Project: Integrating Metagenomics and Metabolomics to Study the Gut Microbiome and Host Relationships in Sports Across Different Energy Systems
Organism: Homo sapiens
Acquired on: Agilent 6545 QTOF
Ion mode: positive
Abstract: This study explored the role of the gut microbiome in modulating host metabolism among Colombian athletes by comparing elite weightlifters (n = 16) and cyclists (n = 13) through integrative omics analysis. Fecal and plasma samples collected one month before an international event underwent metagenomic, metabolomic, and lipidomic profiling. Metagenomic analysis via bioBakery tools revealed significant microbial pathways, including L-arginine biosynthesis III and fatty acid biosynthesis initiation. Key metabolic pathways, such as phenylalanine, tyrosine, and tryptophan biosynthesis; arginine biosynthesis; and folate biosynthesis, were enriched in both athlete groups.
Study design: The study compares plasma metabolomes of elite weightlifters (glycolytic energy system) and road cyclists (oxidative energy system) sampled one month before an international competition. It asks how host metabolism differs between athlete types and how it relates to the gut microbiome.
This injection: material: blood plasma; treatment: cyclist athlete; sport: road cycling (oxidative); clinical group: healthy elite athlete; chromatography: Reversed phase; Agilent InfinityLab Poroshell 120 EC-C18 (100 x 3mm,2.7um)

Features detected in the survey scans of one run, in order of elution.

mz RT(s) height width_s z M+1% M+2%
791.632 987 1.8e3 13 - - -
922.477 987 1.3e3 9 - - -
851.252 988 3.6e3 12 1 79 -
830.615 988 2.1e3 12 - - -
823.603 988 1.7e3 7 - - -
513.389 989 9.3e3 5 2 73 -
1008.741 989 4.3e3 4 - - -
504.875 989 2.9e3 6 - - -
610.184 989 1.8e3 23 - - -
794.721 989 1.7e3 12 - - -
706.539 989 1.6e3 15 - - -
319.300 990 7.6e3 4 - - -
523.437 990 6.8e3 13 1 51 -
283.264 990 1.8e3 7 - - -
775.637 990 1.7e3 11 - - -
880.578 990 1.4e3 12 - - -
831.632 990 1.3e3 9 - - -
575.503 990 1.3e3 7 - - -
267.269 991 5.9e3 4 - - -
495.405 991 5.8e3 5 - - -
519.405 991 5.4e3 7 - - -
517.387 991 4.4e3 10 - - -
97.101 991 2.8e3 13 - - -
111.117 991 2.7e3 6 - - -
763.634 991 2.3e3 10 - - -
537.414 991 2.1e3 10 - - -
669.496 991 1.9e3 7 - - -
837.673 991 1.3e3 9 - - -
872.559 991 1.3e3 7 - - -
553.391 992 6.8e3 10 1 41 -
964.717 992 5.2e3 6 1 49 -
441.299 992 4.9e3 5 - - -
71.086 992 4.9e3 9 - - -
491.374 992 4.7e3 6 2 62 -
359.316 992 4.3e3 4 - - -
123.117 992 3.1e3 16 - - -
95.086 992 3.0e3 18 - - -
578.487 992 2.4e3 23 - - -
127.148 992 2.0e3 20 - - -
543.403 992 2.0e3 12 - - -
69.070 992 1.9e3 7 - - -
850.785 992 1.9e3 9 - - -
589.445 992 1.8e3 6 - - -
545.418 992 1.7e3 4 - - -
135.117 992 1.6e3 11 - - -
293.176 992 1.5e3 6 - - -
533.455 992 1.4e3 9 - - -
384.348 992 1.3e3 10 - - -
814.574 993 4.3e3 14 1 45 -
482.861 993 2.9e3 4 2 71 -
829.612 993 2.6e3 51 - - -
457.351 993 2.1e3 7 - - -
720.587 993 2.1e3 12 - - -
753.561 993 2.1e3 15 - - -
682.510 993 1.9e3 10 - - -
540.447 993 1.9e3 7 - - -
768.697 993 1.8e3 6 - - -
842.491 993 1.7e3 50 - - -
774.276 993 1.7e3 11 - - -
547.520 994 4.9e3 9 - - -
256.264 994 4.3e3 4 - - -
452.395 994 3.1e3 15 - - -
778.574 994 2.3e3 34 - - -
751.575 994 2.0e3 18 - - -
883.972 994 1.8e3 9 - - -
777.576 994 1.7e3 13 - - -
741.557 994 1.7e3 8 - - -
717.592 994 1.6e3 12 - - -
844.625 994 1.6e3 7 - - -
920.689 995 5.7e3 5 1 56 -
817.640 995 2.4e3 21 - - -
469.362 995 2.0e3 4 - - -
326.397 995 1.7e3 16 - - -
766.536 996 8.9e3 8 - - -
505.425 996 5.3e3 7 - - -
754.575 996 2.2e3 26 - - -
391.356 996 2.1e3 6 - - -
731.666 996 2.0e3 5 - - -
720.554 996 1.7e3 23 - - -
119.086 996 1.7e3 17 - - -
822.756 996 1.6e3 5 - - -
304.227 997 5.4e3 5 - - -
210.185 997 4.7e3 5 - - -
703.489 997 3.6e3 4 - - -
869.300 997 2.0e3 25 - - -
693.623 997 1.8e3 9 - - -
825.655 997 1.7e3 41 - - -
898.647 997 1.4e3 11 - - -
774.599 998 9.6e3 145 - - -
876.664 998 7.1e3 6 1 53 -
223.064 998 4.8e3 4 - - -
719.577 998 2.5e3 32 - - -
755.540 998 2.2e3 12 - - -
649.518 998 1.7e3 14 - - -
720.573 999 1.9e3 10 - - -
782.056 999 1.6e3 7 - - -
425.306 1000 6.9e3 4 - - -
692.621 1000 3.0e3 8 - - -
816.702 1000 1.6e3 7 - - -
771.655 1000 1.6e3 11 - - -
